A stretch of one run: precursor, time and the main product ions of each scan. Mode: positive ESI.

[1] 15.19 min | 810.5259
86.0968 : 586;
146.9815 : 311;
184.0731 : 10000;
185.0767 : 533;
625.4442 : 280;
627.4594 : 3064;
628.4633 : 1189;
629.4654 : 273;
751.4513 : 493;
808.5092 : 293;
808.5824 : 305;
810.5249 : 2988

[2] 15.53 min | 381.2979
86.0971 : 476;
95.0603 : 759;
132.1015 : 1115;
381.2971 : 10000

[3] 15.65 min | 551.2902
95.0859 : 422;
109.1014 : 385;
376.3935 : 748;
507.3820 : 765;
532.4124 : 689;
533.2794 : 8989;
534.2831 : 2822;
535.2820 : 618;
548.4080 : 1124;
549.3104 : 810;
549.4117 : 525;
551.2900 : 10000

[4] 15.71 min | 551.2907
507.3814 : 472;
533.2791 : 9009;
534.2827 : 2927;
535.2839 : 703;
548.4086 : 649;
549.3112 : 832;
551.2894 : 10000

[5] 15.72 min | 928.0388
268.2633 : 10000;
269.2668 : 1436;
278.8835 : 546;
376.9492 : 1803;
378.9476 : 3911;
380.9458 : 1545;
405.9585 : 861;
587.1475 : 1790;
589.1456 : 4092;
590.1489 : 999;
591.1448 : 1674;
614.1586 : 835;
616.1572 : 1672;
618.1559 : 578

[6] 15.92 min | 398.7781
86.0969 : 1323;
121.0649 : 357;
124.9996 : 1154;
163.1121 : 358;
165.1267 : 310;
184.0732 : 10000;
185.0759 : 488;
371.2572 : 590;
398.7780 : 5664

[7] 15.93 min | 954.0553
294.2796 : 10000;
295.2827 : 1964;
376.9500 : 2166;
378.9482 : 4458;
380.9464 : 1772;
405.9600 : 952;
613.1646 : 2012;
614.1682 : 566;
615.1621 : 3896;
616.1661 : 1203;
617.1608 : 1770;
640.1749 : 815;
642.1727 : 1793;
644.1718 : 821

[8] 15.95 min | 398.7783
86.0970 : 1171;
95.0860 : 233;
121.0645 : 316;
125.0003 : 1268;
163.1114 : 328;
165.1270 : 288;
166.0625 : 216;
184.0731 : 10000;
185.0770 : 613;
371.2573 : 529;
398.7775 : 5190

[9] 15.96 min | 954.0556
278.8836 : 623;
294.2789 : 10000;
295.2823 : 2003;
376.9494 : 2123;
378.9478 : 4492;
380.9461 : 1558;
405.9580 : 1041;
613.1645 : 1794;
615.1620 : 4238;
616.1655 : 1100;
617.1599 : 1541;
640.1746 : 864;
642.1730 : 1688;
644.1708 : 788

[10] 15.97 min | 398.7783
86.0968 : 1472;
121.0653 : 301;
124.9997 : 1263;
163.1120 : 320;
165.1273 : 329;
184.0732 : 10000;
185.0758 : 550;
371.2552 : 473;
398.7777 : 4739

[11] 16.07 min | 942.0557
282.2792 : 10000;
283.2824 : 1978;
376.9498 : 1970;
378.9478 : 4229;
380.9456 : 1664;
405.9585 : 1066;
601.1637 : 2078;
602.1675 : 681;
603.1617 : 4290;
604.1655 : 1261;
605.1603 : 1902;
628.1747 : 904;
630.1729 : 1921;
632.1710 : 837

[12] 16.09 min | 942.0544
282.2790 : 10000;
283.2823 : 1990;
376.9496 : 2142;
378.9475 : 4297;
380.9456 : 1863;
405.9586 : 1124;
601.1630 : 2059;
602.1663 : 735;
603.1610 : 4392;
604.1640 : 1304;
605.1595 : 1895;
628.1738 : 912;
630.1718 : 1909;
632.1703 : 840

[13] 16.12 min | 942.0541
282.2787 : 10000;
283.2821 : 1808;
376.9490 : 2122;
378.9471 : 4382;
380.9450 : 1685;
405.9579 : 1093;
601.1628 : 1979;
602.1653 : 668;
603.1605 : 4399;
604.1638 : 1210;
605.1591 : 1821;
628.1738 : 828;
630.1711 : 1932;
632.1700 : 782

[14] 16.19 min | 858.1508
184.0736 : 5112;
198.9747 : 516;
200.9732 : 455;
294.2793 : 10000;
295.2828 : 1697;
376.9500 : 2039;
378.9485 : 3848;
379.9506 : 695;
380.9465 : 1169;
613.1649 : 800;
615.1616 : 1730;
616.1668 : 505;
856.1541 : 609;
858.1527 : 1829

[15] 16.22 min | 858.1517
184.0735 : 10000;
185.0763 : 459;
198.9755 : 676;
204.0863 : 645;
294.2791 : 9663;
295.2824 : 1987;
376.9496 : 1641;
378.9474 : 3762;
380.9456 : 856;
613.1635 : 724;
615.1635 : 1327;
617.1622 : 584;
856.1523 : 704;
858.1509 : 1600

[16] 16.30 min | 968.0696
308.2944 : 10000;
309.2982 : 2052;
376.9492 : 2412;
378.9471 : 4705;
380.9453 : 1786;
405.9580 : 1165;
627.1790 : 1948;
628.1819 : 616;
629.1765 : 4082;
630.1802 : 1229;
631.1752 : 1713;
654.1894 : 863;
656.1877 : 1759;
658.1863 : 859

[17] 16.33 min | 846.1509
184.0732 : 2201;
198.9750 : 586;
204.0862 : 862;
282.2787 : 10000;
283.2823 : 1973;
376.9492 : 1981;
378.9472 : 4016;
379.9507 : 503;
380.9454 : 1191;
601.1628 : 853;
603.1612 : 1693;
605.1594 : 536;
844.1520 : 600;
846.1498 : 1790

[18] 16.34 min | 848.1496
184.0733 : 855;
198.9753 : 487;
282.2790 : 10000;
283.2824 : 2036;
376.9492 : 1565;
378.9473 : 4197;
379.9507 : 527;
380.9454 : 1904;
601.1632 : 552;
603.1613 : 1456;
605.1594 : 687;
667.4917 : 583;
846.1505 : 1504;
848.1484 : 1558

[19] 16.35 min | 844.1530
184.0732 : 5474;
198.9753 : 657;
204.0864 : 563;
282.2790 : 10000;
283.2828 : 1486;
376.9496 : 2969;
378.9476 : 3767;
380.9459 : 653;
601.1639 : 1213;
602.1675 : 345;
603.1611 : 1489;
822.5639 : 599;
823.5668 : 370;
844.1513 : 867

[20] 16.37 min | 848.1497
184.0736 : 771;
198.9754 : 518;
200.9733 : 551;
282.2791 : 10000;
283.2827 : 2000;
376.9499 : 1565;
378.9476 : 4043;
379.9509 : 483;
380.9460 : 1888;
601.1638 : 458;
603.1614 : 1355;
605.1605 : 611;
846.1507 : 1315;
848.1494 : 1382

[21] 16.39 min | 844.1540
184.0732 : 9180;
185.0764 : 512;
198.9752 : 634;
204.0868 : 1058;
282.2791 : 10000;
283.2823 : 1368;
376.9495 : 2632;
378.9474 : 3560;
380.9460 : 617;
601.1635 : 1191;
603.1620 : 1309;
822.5648 : 927;
823.5655 : 570;
844.1528 : 840

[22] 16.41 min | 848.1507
138.0548 : 599;
184.0734 : 5034;
200.9731 : 595;
204.0870 : 2119;
282.2789 : 10000;
283.2822 : 1753;
376.9496 : 1562;
378.9470 : 4233;
380.9457 : 1915;
601.1628 : 717;
603.1613 : 1569;
605.1603 : 790;
846.1497 : 1547;
848.1481 : 1846

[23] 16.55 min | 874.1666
184.0735 : 2590;
198.9748 : 535;
200.9732 : 505;
308.2948 : 10000;
309.2983 : 2123;
376.9496 : 1837;
378.9476 : 4543;
379.9519 : 586;
380.9458 : 1958;
627.1783 : 518;
629.1772 : 1504;
631.1754 : 746;
872.1666 : 1810;
874.1642 : 1962

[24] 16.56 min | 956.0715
296.2946 : 10000;
297.2980 : 2013;
376.9496 : 2009;
378.9476 : 4326;
380.9457 : 1731;
405.9587 : 1135;
615.1791 : 1846;
616.1813 : 619;
617.1768 : 3936;
618.1798 : 1009;
619.1752 : 1655;
642.1895 : 751;
644.1881 : 1741;
646.1860 : 649

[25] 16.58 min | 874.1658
184.0732 : 10000;
198.9758 : 508;
200.9730 : 610;
308.2947 : 9526;
309.2982 : 2291;
376.9495 : 1649;
378.9477 : 4253;
379.9511 : 504;
380.9453 : 2017;
627.1783 : 653;
629.1782 : 1301;
631.1754 : 787;
872.1669 : 1594;
874.1634 : 1760

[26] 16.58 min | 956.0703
278.8840 : 602;
296.2947 : 10000;
297.2978 : 1947;
376.9495 : 1995;
378.9474 : 4343;
380.9459 : 1860;
405.9585 : 1075;
615.1790 : 1858;
617.1769 : 3826;
618.1797 : 1155;
619.1758 : 1614;
642.1903 : 774;
644.1882 : 1821;
646.1866 : 806

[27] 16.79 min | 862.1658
184.0730 : 1390;
198.9751 : 443;
200.9735 : 494;
296.2944 : 10000;
297.2978 : 2224;
376.9494 : 1544;
378.9471 : 4458;
379.9502 : 499;
380.9452 : 1915;
615.1793 : 645;
617.1763 : 1511;
619.1752 : 698;
860.1649 : 1774;
862.1649 : 1843

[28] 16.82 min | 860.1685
184.0734 : 3579;
198.9751 : 639;
200.9740 : 386;
296.2945 : 10000;
297.2977 : 1539;
376.9498 : 2202;
378.9474 : 3914;
379.9496 : 495;
380.9453 : 1058;
615.1801 : 726;
617.1771 : 1292;
619.1749 : 373;
858.1676 : 498;
860.1655 : 1642

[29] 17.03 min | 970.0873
310.3104 : 10000;
311.3138 : 2047;
376.9495 : 2241;
378.9476 : 4763;
380.9455 : 1940;
403.9604 : 629;
405.9579 : 1143;
629.1945 : 1781;
631.1940 : 3596;
632.1973 : 1089;
633.1918 : 1521;
656.2057 : 706;
658.2045 : 1661;
660.2013 : 721

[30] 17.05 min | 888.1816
184.0730 : 1102;
200.9733 : 547;
322.3102 : 10000;
323.3137 : 2325;
376.9494 : 1863;
378.9472 : 4731;
379.9506 : 657;
380.9455 : 2181;
641.1946 : 663;
643.1924 : 1454;
644.1959 : 485;
645.1917 : 690;
886.1813 : 1851;
888.1796 : 1909

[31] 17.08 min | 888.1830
184.0735 : 1175;
198.9756 : 504;
200.9731 : 569;
322.3107 : 10000;
323.3143 : 2285;
376.9494 : 1958;
378.9479 : 4883;
379.9509 : 596;
380.9461 : 2185;
641.1953 : 632;
643.1931 : 1449;
645.1913 : 693;
886.1822 : 1895;
888.1807 : 1890

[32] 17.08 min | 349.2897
118.0415 : 824;
133.0651 : 509;
168.9640 : 395;
196.9600 : 1561;
198.9577 : 814;
211.9831 : 10000;
212.9863 : 524;
213.9812 : 4194;
275.8783 : 5132;
277.8763 : 7568;
290.9018 : 6914;
291.9056 : 617;
292.8998 : 9424;
349.2885 : 881

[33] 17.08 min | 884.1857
184.0734 : 4702;
185.0766 : 527;
198.9750 : 627;
200.9734 : 373;
322.3105 : 10000;
323.3139 : 1666;
376.9496 : 3545;
377.9532 : 422;
378.9475 : 4238;
379.9514 : 355;
380.9464 : 628;
641.1937 : 1031;
643.1928 : 1340;
884.1830 : 842

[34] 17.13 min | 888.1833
184.0735 : 5552;
200.9742 : 570;
204.0856 : 834;
322.3105 : 10000;
323.3142 : 1990;
376.9498 : 1857;
378.9480 : 4324;
379.9507 : 726;
380.9459 : 2014;
641.1971 : 687;
643.1923 : 1184;
645.1931 : 687;
886.1801 : 1692;
888.1803 : 1733

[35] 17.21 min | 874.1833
184.0730 : 1553;
198.9748 : 574;
200.9729 : 432;
310.3101 : 10000;
311.3136 : 1925;
376.9492 : 2368;
378.9473 : 4272;
379.9506 : 529;
380.9454 : 1344;
629.1946 : 640;
631.1920 : 1252;
633.1909 : 420;
872.1824 : 604;
874.1813 : 1780

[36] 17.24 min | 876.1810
184.0731 : 1274;
198.9752 : 425;
200.9733 : 435;
310.3102 : 10000;
311.3138 : 2242;
376.9498 : 1714;
378.9472 : 4211;
379.9511 : 474;
380.9456 : 2028;
629.1941 : 512;
631.1918 : 1328;
633.1909 : 579;
874.1802 : 1532;
876.1788 : 1691

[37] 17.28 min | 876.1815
184.0732 : 4663;
185.0766 : 374;
200.9729 : 370;
310.3102 : 10000;
311.3134 : 2009;
376.9496 : 1549;
378.9477 : 4099;
379.9499 : 595;
380.9454 : 1699;
629.1949 : 542;
631.1930 : 1204;
633.1914 : 509;
874.1827 : 1550;
876.1786 : 1588

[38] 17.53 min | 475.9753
95.0608 : 2710;
98.0715 : 421;
110.0716 : 10000;
111.0747 : 597;
112.0872 : 886;
138.0665 : 1251;
165.0779 : 370;
294.8786 : 528;
473.9774 : 1965;
475.9754 : 4561

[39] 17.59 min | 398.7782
86.0967 : 930;
125.0007 : 1364;
126.0372 : 525;
184.0734 : 10000;
185.0770 : 515;
371.2569 : 588;
396.2921 : 545;
398.7780 : 5254

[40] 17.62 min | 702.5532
124.9999 : 375;
184.0734 : 10000;
185.0766 : 368;
242.2476 : 1351;
252.2688 : 1381;
270.2794 : 2347;
271.2817 : 547;
288.2903 : 658;
494.4928 : 3853;
495.4977 : 1392;
512.5037 : 5220;
513.5073 : 1801;
514.5093 : 400;
702.5516 : 1892

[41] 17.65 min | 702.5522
95.0856 : 281;
184.0733 : 10000;
185.0763 : 448;
242.2480 : 1200;
252.2684 : 1361;
270.2794 : 2524;
271.2829 : 476;
288.2904 : 516;
494.4929 : 3362;
495.4956 : 1315;
512.5029 : 5049;
513.5069 : 1688;
514.5091 : 297;
702.5518 : 1725

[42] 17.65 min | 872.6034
86.0971 : 246;
104.1073 : 3201;
105.1106 : 211;
132.1019 : 1125;
184.0734 : 10000;
185.0757 : 657;
204.0883 : 379;
808.5491 : 256;
850.5961 : 399;
851.5977 : 396;
872.6028 : 2423

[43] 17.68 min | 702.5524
86.0974 : 254;
124.9996 : 321;
184.0733 : 10000;
185.0762 : 442;
242.2480 : 490;
252.2687 : 561;
270.2795 : 947;
288.2875 : 247;
494.4937 : 1295;
495.4977 : 470;
512.5038 : 1757;
513.5070 : 558;
702.5515 : 634

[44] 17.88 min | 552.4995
85.0290 : 5132;
136.0876 : 448;
144.1013 : 656;
552.4980 : 10000

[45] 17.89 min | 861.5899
184.0733 : 10000;
185.0773 : 840;
418.4032 : 581;
567.2606 : 626;
582.2837 : 2384;
583.2902 : 5371;
584.2938 : 1849;
858.6137 : 547;
861.5870 : 6396

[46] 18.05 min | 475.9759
95.0610 : 3384;
110.0717 : 10000;
111.0739 : 942;
112.0875 : 1089;
138.0667 : 1694;
294.8784 : 755;
473.9781 : 1538;
475.9755 : 4385

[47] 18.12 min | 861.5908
184.0737 : 10000;
185.0766 : 993;
535.2346 : 432;
582.2851 : 2429;
583.2917 : 5151;
584.2957 : 1517;
585.2996 : 391;
681.5059 : 451;
857.5947 : 450;
861.5901 : 6074

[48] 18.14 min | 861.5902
184.0737 : 10000;
185.0760 : 827;
551.2681 : 609;
567.2606 : 825;
568.2673 : 553;
582.2842 : 3062;
583.2917 : 6016;
584.2949 : 2101;
861.5905 : 7520

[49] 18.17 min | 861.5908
184.0737 : 7134;
185.0767 : 542;
535.2393 : 515;
551.2664 : 768;
567.2625 : 919;
568.2670 : 514;
582.2847 : 3816;
583.2918 : 8301;
584.2947 : 2524;
585.2982 : 546;
861.5892 : 10000

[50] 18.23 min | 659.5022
232.0747 : 543;
263.1259 : 10000;
264.1292 : 1132;
656.5476 : 952;
657.5510 : 466;
659.5011 : 5664

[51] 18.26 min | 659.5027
263.1255 : 10000;
264.1296 : 1311;
446.3495 : 505;
656.5459 : 1049;
657.5539 : 499;
659.5009 : 6323

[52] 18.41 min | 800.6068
104.1074 : 1970;
132.1025 : 464;
184.0735 : 10000;
185.0771 : 555;
798.6040 : 475;
800.6053 : 1505

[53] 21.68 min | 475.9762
93.0450 : 239;
95.0606 : 1755;
98.0719 : 388;
110.0716 : 10000;
111.0746 : 516;
112.0872 : 610;
138.0667 : 844;
153.0774 : 208;
294.8794 : 295;
473.9775 : 1456;
475.9756 : 3159

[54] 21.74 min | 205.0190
90.0470 : 612;
91.0546 : 540;
118.0416 : 1049;
119.0490 : 605;
168.9646 : 978;
170.9628 : 948;
196.9589 : 586;
197.9675 : 1503;
198.9594 : 578;
199.9656 : 1271;
205.0188 : 10000

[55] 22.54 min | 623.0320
331.9546 : 1745;
351.9601 : 1208;
393.9700 : 3729;
413.9767 : 2066;
415.9705 : 2145;
455.9886 : 1964;
475.9937 : 2636;
477.9896 : 3572;
540.0062 : 7528;
558.0167 : 2761;
623.0312 : 10000

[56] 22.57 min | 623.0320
331.9542 : 1665;
351.9604 : 1486;
393.9706 : 3265;
413.9755 : 1836;
415.9707 : 1654;
455.9881 : 2708;
475.9937 : 2595;
477.9902 : 3844;
540.0056 : 8242;
558.0170 : 3890;
623.0326 : 10000

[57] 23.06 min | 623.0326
331.9534 : 2293;
351.9595 : 1920;
393.9703 : 3529;
413.9774 : 2548;
415.9722 : 2222;
455.9885 : 2548;
475.9936 : 3468;
477.9901 : 5198;
540.0058 : 9134;
558.0173 : 4010;
623.0320 : 10000

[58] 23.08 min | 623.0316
331.9533 : 2404;
351.9596 : 1970;
393.9718 : 3999;
413.9774 : 2316;
415.9742 : 1950;
455.9874 : 2725;
475.9952 : 3272;
477.9900 : 4649;
540.0060 : 9615;
541.0120 : 1363;
558.0185 : 3433;
623.0327 : 10000

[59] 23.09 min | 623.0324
331.9543 : 2586;
351.9602 : 1394;
393.9705 : 4100;
413.9760 : 1900;
415.9727 : 2001;
455.9890 : 2660;
475.9941 : 2771;
477.9892 : 5000;
540.0060 : 9338;
558.0168 : 3664;
623.0316 : 10000

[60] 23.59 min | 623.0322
289.9427 : 1476;
393.9716 : 2702;
413.9773 : 1574;
455.9879 : 1916;
475.9938 : 2208;
477.9903 : 4271;
540.0060 : 7118;
558.0161 : 3034;
623.0328 : 10000

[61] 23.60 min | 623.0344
331.9548 : 1740;
393.9708 : 2901;
413.9762 : 1879;
455.9872 : 2772;
475.9954 : 2569;
477.9893 : 3294;
540.0064 : 8158;
558.0168 : 2690;
623.0328 : 10000

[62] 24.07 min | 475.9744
95.0603 : 313;
98.0714 : 353;
110.0712 : 10000;
111.0739 : 513;
127.0977 : 204;
473.9774 : 1423;
475.9751 : 3452

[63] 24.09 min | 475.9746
95.0601 : 376;
98.0714 : 441;
110.0713 : 10000;
111.0739 : 508;
127.0979 : 264;
473.9773 : 1420;
475.9753 : 3191

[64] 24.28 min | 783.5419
85.1013 : 482;
86.0961 : 359;
125.0001 : 336;
184.0729 : 10000;
185.0762 : 677;
522.5229 : 451;
523.5082 : 2974;
524.5129 : 1138

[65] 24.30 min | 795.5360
85.1012 : 411;
97.1012 : 478;
184.0732 : 10000;
185.0776 : 530;
204.0864 : 687;
313.2735 : 530;
535.5091 : 2169;
536.5393 : 1853;
537.5266 : 1398;
538.5304 : 419

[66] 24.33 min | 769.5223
71.0861 : 285;
85.1014 : 265;
124.9994 : 300;
184.0731 : 10000;
185.0762 : 498;
509.4937 : 2554;
510.4966 : 1023;
511.4988 : 247

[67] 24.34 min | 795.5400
83.0858 : 316;
184.0730 : 10000;
185.0767 : 589;
204.0870 : 390;
313.2748 : 565;
535.5090 : 1705;
536.5383 : 1533;
537.5275 : 1134;
538.5261 : 535;
792.5898 : 360;
793.5956 : 362

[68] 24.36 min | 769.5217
86.0968 : 399;
124.9996 : 292;
184.0730 : 10000;
185.0766 : 663;
509.4930 : 2761;
510.4968 : 1085;
766.5723 : 331

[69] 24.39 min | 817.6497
126.0547 : 1594;
138.0546 : 3384;
144.0659 : 851;
168.0651 : 1720;
184.0732 : 6221;
185.0765 : 503;
186.0760 : 1990;
204.0862 : 10000;
205.0894 : 920;
612.5917 : 931;
613.5967 : 457;
614.5731 : 889

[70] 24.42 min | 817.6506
84.0447 : 296;
126.0546 : 1429;
138.0548 : 3005;
139.0585 : 296;
144.0656 : 721;
168.0654 : 1569;
184.0732 : 6582;
185.0773 : 356;
186.0760 : 2168;
204.0863 : 10000;
205.0901 : 805;
612.5933 : 1057;
613.5972 : 466;
614.5735 : 657

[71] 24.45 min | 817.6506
126.0546 : 1680;
138.0546 : 3206;
144.0648 : 1074;
168.0647 : 1835;
184.0731 : 7432;
185.0760 : 543;
186.0760 : 1810;
204.0860 : 10000;
205.0896 : 997;
594.5833 : 302;
612.5930 : 1434;
613.5974 : 434;
614.5721 : 778;
615.5753 : 309

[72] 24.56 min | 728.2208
86.0965 : 291;
124.9993 : 388;
138.0656 : 288;
184.0726 : 10000;
185.0758 : 501;
282.2784 : 510;
728.2191 : 288

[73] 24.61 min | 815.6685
126.0548 : 1001;
138.0547 : 1986;
144.0654 : 422;
168.0653 : 1081;
184.0727 : 10000;
185.0761 : 650;
186.0754 : 1429;
204.0861 : 6440;
205.0893 : 455;
612.5920 : 1006;
613.5956 : 421;
614.5732 : 456;
812.5814 : 503;
813.5859 : 318

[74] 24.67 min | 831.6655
124.9990 : 270;
126.0544 : 668;
138.0548 : 1343;
144.0650 : 360;
168.0652 : 923;
184.0729 : 10000;
185.0762 : 488;
186.0759 : 933;
204.0864 : 4810;
205.0903 : 288;
282.2792 : 223;
369.3351 : 266;
628.5870 : 693;
629.5889 : 279

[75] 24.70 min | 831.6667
124.9991 : 250;
126.0547 : 725;
138.0548 : 1395;
144.0654 : 272;
168.0652 : 814;
184.0728 : 10000;
185.0760 : 411;
186.0762 : 946;
204.0863 : 4648;
205.0896 : 344;
282.2796 : 211;
369.3364 : 248;
628.5875 : 610;
629.5919 : 260

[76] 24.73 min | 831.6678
86.0962 : 236;
124.9990 : 311;
126.0549 : 790;
138.0547 : 1305;
144.0654 : 378;
168.0653 : 847;
184.0729 : 10000;
185.0758 : 415;
186.0757 : 1118;
204.0859 : 5210;
205.0892 : 367;
282.2787 : 227;
628.5858 : 708;
629.5873 : 358

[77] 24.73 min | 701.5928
86.0964 : 308;
97.0281 : 290;
109.1005 : 323;
124.9994 : 424;
168.0786 : 273;
184.0729 : 10000;
185.0768 : 214;
371.2773 : 242;
445.3156 : 1505;
446.3190 : 343;
551.5389 : 758;
552.5435 : 255;
563.5034 : 346

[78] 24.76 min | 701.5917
85.1007 : 242;
86.0969 : 320;
95.0854 : 315;
97.0283 : 325;
125.0001 : 433;
168.0777 : 245;
184.0729 : 10000;
371.2764 : 230;
445.3155 : 1700;
446.3184 : 328;
551.5380 : 948;
552.5415 : 381;
563.5034 : 385

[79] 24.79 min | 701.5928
86.0965 : 485;
95.0856 : 357;
97.0283 : 449;
109.1013 : 231;
115.0390 : 252;
123.1163 : 224;
124.9997 : 268;
184.0729 : 10000;
371.2794 : 241;
445.3163 : 1560;
446.3189 : 555;
551.5415 : 1049;
552.5446 : 434;
563.5037 : 428

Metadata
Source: Verongula (sponge)
Sample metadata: extract: dichloromethane-methanol (1:1); material: frozen sponge tissue; setting: Florida Keys; method: C18 reversed phase, positive ESI, Bruker ImpactII Qq-TOF
Title: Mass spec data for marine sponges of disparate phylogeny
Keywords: Marine sponge, Natural products
Accession: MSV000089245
